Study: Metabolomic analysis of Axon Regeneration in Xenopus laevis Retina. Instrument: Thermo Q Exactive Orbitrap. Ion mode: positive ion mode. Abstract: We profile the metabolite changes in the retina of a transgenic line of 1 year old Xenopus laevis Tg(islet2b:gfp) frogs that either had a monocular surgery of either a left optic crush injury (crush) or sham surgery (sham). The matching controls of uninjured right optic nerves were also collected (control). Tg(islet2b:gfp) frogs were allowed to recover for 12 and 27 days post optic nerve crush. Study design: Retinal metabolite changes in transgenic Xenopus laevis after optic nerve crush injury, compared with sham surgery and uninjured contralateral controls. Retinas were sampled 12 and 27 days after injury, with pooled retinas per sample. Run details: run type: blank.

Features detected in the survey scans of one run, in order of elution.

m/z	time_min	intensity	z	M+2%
118.1226	14.40	5.4e4	-	-
231.1197	14.40	5.2e4	-	-
333.2988	14.40	5.2e4	-	-
103.9556	14.40	5.1e4	-	-
293.0446	14.40	4.9e4	-	-
136.1119	14.40	4.9e4	-	-
283.1741	14.40	4.8e4	-	-
90.9770	14.40	4.6e4	-	-
171.0988	14.40	4.6e4	-	-
132.1018	14.40	4.5e4	-	-
151.0962	14.40	4.5e4	-	-
223.1534	14.40	4.4e4	-	-
282.3149	14.40	4.1e4	-	-
345.2447	14.40	4.1e4	-	-
129.1021	14.40	4.1e4	-	-
339.1289	14.40	4.0e4	-	-
227.1248	14.40	4.0e4	-	-
158.1536	14.40	3.8e4	-	-
425.2862	14.40	3.7e4	-	-
184.1441	14.40	3.6e4	-	-
215.0979	14.40	3.6e4	-	-
299.0587	14.40	3.4e4	-	-
165.0506	14.40	3.4e4	-	-
169.1332	14.40	3.3e4	-	-
178.1222	14.40	3.2e4	-	-
134.1174	14.40	2.9e4	-	-
175.0448	14.40	2.8e4	-	-
196.1441	14.40	2.7e4	-	-
194.1172	14.40	2.6e4	-	-
157.1333	14.40	2.5e4	-	-
156.1381	14.40	2.4e4	-	-
192.1379	14.40	2.3e4	-	-
149.1170	14.40	2.3e4	-	-
157.0833	14.40	2.3e4	-	-
123.0916	14.40	2.2e4	-	-
102.1280	14.46	7.0e5	-	-
83.0609	14.46	5.3e5	-	-
222.1696	14.46	3.0e5	1	-
81.0453	14.46	2.5e5	-	-
95.0608	14.46	2.1e5	-	-
123.0792	14.46	1.9e5	-	-
240.1800	14.46	1.4e5	-	-
350.1660	14.46	1.3e5	-	-
250.2008	14.46	1.2e5	-	-
224.1852	14.46	1.1e5	-	-
208.0391	14.46	1.1e5	-	-
336.3102	14.46	1.0e5	-	-
192.0614	14.46	1.0e5	1	-
182.1384	14.46	6.7e4	-	-
97.0400	14.46	5.9e4	-	-
364.3412	14.46	5.6e4	-	-
88.0761	14.46	4.9e4	-	-
252.2164	14.46	3.8e4	-	-
405.2082	14.46	3.1e4	-	-
269.2147	14.46	3.1e4	-	-
252.1801	14.46	2.4e4	-	-
279.1022	14.48	5.5e4	-	-
225.0291	14.48	2.1e4	-	-
105.0426	14.52	6.7e5	-	-
95.0608	14.52	2.7e5	-	-
97.0764	14.52	1.2e5	-	-
113.1074	14.56	4.8e5	-	-
102.1279	14.58	9.7e5	-	-
83.0608	14.58	8.1e5	-	-
95.0607	14.58	4.1e5	-	-
88.1125	14.58	3.5e5	-	-
86.0968	14.58	2.8e5	-	-
97.0763	14.58	2.4e5	-	-
79.9902	14.58	2.0e5	-	-
100.1123	14.58	1.5e5	-	-
102.0916	14.58	1.2e5	-	-
105.1105	14.58	1.2e5	-	-
101.1076	14.58	1.1e5	-	-
99.0920	14.58	6.9e4	-	-
106.0458	14.58	5.4e4	-	-
87.0921	14.58	4.8e4	-	-
85.0765	14.58	4.5e4	-	-
268.2055	14.58	2.3e4	-	-
108.0809	14.58	2.2e4	-	-
231.0988	14.64	7.4e4	-	-
189.0520	14.64	3.1e4	-	-
157.0832	14.64	2.6e4	-	-
284.3303	14.68	7.8e5	-	-
146.9800	14.68	7.3e5	-	-
167.1539	14.68	2.9e5	-	-
107.9669	14.68	5.1e4	-	-
264.0881	14.68	2.5e4	-	-
301.0743	14.69	7.7e5	1	-
278.0664	14.69	6.8e5	2	-
291.2155	14.69	4.7e5	1	-
309.2261	14.69	4.0e5	1	-
167.0124	14.69	2.9e5	-	-
319.2833	14.69	8.7e4	-	-
155.1175	14.69	8.5e4	-	-
305.2675	14.69	5.5e4	-	-
333.2988	14.69	5.0e4	-	-
175.0447	14.69	4.8e4	-	-
226.9509	14.69	4.1e4	-	-
146.1172	14.69	3.8e4	-	-
299.0588	14.69	2.4e4	-	-
193.9732	14.69	2.3e4	-	-
352.1924	14.69	2.2e4	-	-
168.1127	14.69	2.2e4	-	-
144.9818	14.75	8.8e5	1	106
105.9538	14.78	2.9e4	-	-
88.0762	14.81	7.6e4	-	-
99.0920	14.81	3.8e4	-	-
103.1232	14.81	3.0e4	-	-
102.1280	14.83	7.9e5	-	-
81.0453	14.83	4.0e5	-	-
95.0608	14.83	3.9e5	-	-
123.0791	14.83	2.6e5	-	-
97.0763	14.83	1.7e5	-	-
90.0918	14.83	1.3e5	-	-
138.0660	14.83	4.5e4	-	-
87.0921	14.83	4.3e4	-	-
232.0488	14.83	2.9e4	-	-
326.2531	14.85	9.9e5	-	-
342.1012	14.85	9.4e5	1	-
305.1565	14.85	8.0e5	1	-
217.1043	14.85	7.7e5	-	-
261.1304	14.85	6.6e5	-	-
602.2363	14.85	5.9e5	-	-
332.3305	14.85	5.9e5	1	-
278.5684	14.85	5.3e5	2	-
349.1826	14.85	4.8e5	-	-
341.2656	14.85	3.7e5	-	-
285.3339	14.85	3.5e5	-	-
336.3100	14.85	3.1e5	-	-
322.1349	14.85	2.9e5	-	-
630.2676	14.85	2.9e5	1	-
393.2087	14.85	2.8e5	-	-
371.2397	14.85	2.7e5	1	-
432.2796	14.85	2.7e5	-	-
366.2843	14.85	2.6e5	-	-
350.3257	14.85	2.5e5	-	-
208.0391	14.85	2.5e5	-	-
245.1355	14.85	2.4e5	-	-
380.2130	14.85	2.3e5	-	-
271.1511	14.85	2.3e5	-	-
256.2994	14.85	2.2e5	-	-
355.2812	14.85	2.0e5	-	-
365.1566	14.85	1.9e5	1	-
460.2755	14.85	1.8e5	-	-
392.1959	14.85	1.8e5	-	-
378.1974	14.85	1.7e5	-	-
551.2524	14.85	1.7e5	-	-
315.1772	14.85	1.7e5	-	-
409.1827	14.85	1.6e5	-	-
321.1303	14.85	1.6e5	-	-
347.1824	14.85	1.5e5	-	-
437.2349	14.85	1.5e5	-	-
155.1176	14.85	1.5e5	-	-
329.1718	14.85	1.4e5	-	-
405.2082	14.85	1.4e5	-	-
551.3545	14.85	1.4e5	-	-
231.1199	14.85	1.4e5	-	-
293.0447	14.85	1.4e5	-	-
295.0782	14.85	1.3e5	-	-
389.2501	14.85	1.3e5	-	-
537.3389	14.85	1.2e5	-	-
476.3057	14.85	1.2e5	-	-
338.1661	14.85	1.2e5	-	-
611.3546	14.85	1.1e5	-	-
463.3021	14.85	1.1e5	-	-
595.3808	14.85	1.1e5	1	-
385.2916	14.85	1.1e5	-	-
408.3676	14.85	1.0e5	1	-
337.2770	14.85	1.0e5	-	-
425.2865	14.85	9.3e4	-	-
766.5299	14.85	9.3e4	-	-
567.3285	14.85	9.1e4	-	-
553.3127	14.85	9.1e4	-	-
449.2864	14.85	9.1e4	-	-
339.1196	14.85	9.0e4	-	-
226.9511	14.85	8.5e4	-	-
389.2567	14.85	8.5e4	-	-
699.4071	14.85	8.5e4	-	-
133.1334	14.85	8.3e4	-	-
329.1928	14.85	8.3e4	-	-
300.3254	14.85	8.1e4	-	-
857.2461	14.85	8.1e4	-	-
148.9932	14.85	8.1e4	-	-
392.2129	14.85	7.9e4	-	-
266.1956	14.85	7.9e4	-	-
355.1147	14.85	7.8e4	-	-
355.2876	14.85	7.6e4	-	-
597.3388	14.85	7.6e4	-	-
641.3652	14.85	7.5e4	-	-
129.1022	14.85	7.3e4	-	-
301.1615	14.85	7.2e4	-	-
399.3074	14.85	7.1e4	-	-
346.3098	14.85	6.9e4	-	-
282.3151	14.85	6.9e4	-	-
523.3024	14.85	6.7e4	-	-
480.0985	14.85	6.6e4	-	-
683.4330	14.85	6.5e4	-	-
419.2758	14.85	6.5e4	-	-
520.3321	14.85	6.3e4	-	-
317.1929	14.85	6.3e4	-	-
